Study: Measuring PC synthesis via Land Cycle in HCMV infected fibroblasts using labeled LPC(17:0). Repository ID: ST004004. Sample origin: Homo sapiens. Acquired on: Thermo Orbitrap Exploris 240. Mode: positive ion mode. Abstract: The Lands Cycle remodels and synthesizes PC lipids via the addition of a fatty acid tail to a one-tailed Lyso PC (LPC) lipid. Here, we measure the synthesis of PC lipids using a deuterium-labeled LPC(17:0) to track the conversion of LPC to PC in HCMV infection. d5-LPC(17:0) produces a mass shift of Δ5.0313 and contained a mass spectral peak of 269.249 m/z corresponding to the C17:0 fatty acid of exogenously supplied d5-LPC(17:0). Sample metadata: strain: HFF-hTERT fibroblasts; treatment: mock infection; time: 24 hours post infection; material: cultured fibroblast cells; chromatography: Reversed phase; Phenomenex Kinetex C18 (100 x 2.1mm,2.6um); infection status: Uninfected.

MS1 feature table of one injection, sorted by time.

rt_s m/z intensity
536 868.759 9.0e4
536 462.266 5.7e4
537 606.618 4.9e5
537 603.533 1.1e5
537 776.558 8.6e4
537 852.646 8.3e4
537 563.540 7.4e4
537 842.589 5.8e4
538 664.587 6.6e5
538 669.543 3.4e5
538 728.558 5.9e4
539 624.629 6.2e5
539 748.681 2.5e5
539 668.655 2.2e5
539 876.764 1.4e5
539 665.569 1.3e5
539 339.289 1.3e5
539 646.611 1.2e5
539 647.559 8.9e4
539 840.701 8.4e4
539 710.665 8.3e4
539 427.369 5.8e4
540 645.543 7.3e5
540 740.676 4.9e5
540 724.681 4.6e5
540 656.634 3.6e5
540 674.644 3.5e5
540 696.626 2.2e5
540 691.527 1.4e5
540 744.707 9.9e4
540 932.670 9.1e4
540 775.765 8.7e4
540 661.517 8.5e4
540 690.637 7.3e4
540 682.634 6.8e4
540 804.672 5.8e4
541 605.550 5.4e5
541 509.456 4.1e5
541 752.676 1.9e5
541 752.558 1.7e5
541 724.527 8.4e4
541 507.366 6.9e4
541 776.652 6.7e4
541 792.670 2.6e5
541 668.582 2.1e5
541 818.720 1.5e5
541 733.754 1.3e5
541 654.616 1.1e5
541 848.696 1.1e5
541 618.545 8.8e4
541 690.603 8.6e4
542 772.273 5.3e5
542 672.626 2.7e5
542 894.694 2.3e5
542 830.718 1.4e5
542 751.765 1.3e5
542 810.681 9.1e4
542 808.618 8.0e4
542 777.761 5.8e4
543 658.611 5.1e5
543 737.749 2.4e5
543 862.709 1.0e5
543 607.566 9.6e4
543 840.728 9.3e4
543 763.745 9.2e4
544 786.636 1.5e5
544 708.629 1.3e5
544 623.576 1.1e5
545 662.644 3.5e5
545 829.715 2.5e5
545 802.668 1.3e5
546 644.634 4.3e5
546 763.765 1.2e5
546 671.558 8.6e4
546 678.603 6.7e4
546 750.696 6.0e4
547 580.566 3.9e5
547 812.652 1.6e5
547 324.326 1.3e5
547 602.548 1.1e5
547 834.634 7.9e4
547 631.566 7.3e4
547 667.671 6.2e4
548 844.678 3.6e5
548 681.686 2.3e5
548 876.683 9.5e4
548 858.702 8.8e4
548 621.629 7.8e4
549 684.628 4.9e5
549 649.592 4.0e5
549 593.550 3.9e5
549 633.543 2.5e5
549 666.603 1.8e5
549 828.693 1.6e5
549 712.681 1.6e5
549 628.587 1.4e5
549 689.584 1.2e5
550 767.723 1.4e5
550 631.613 1.2e5
550 382.332 6.7e4
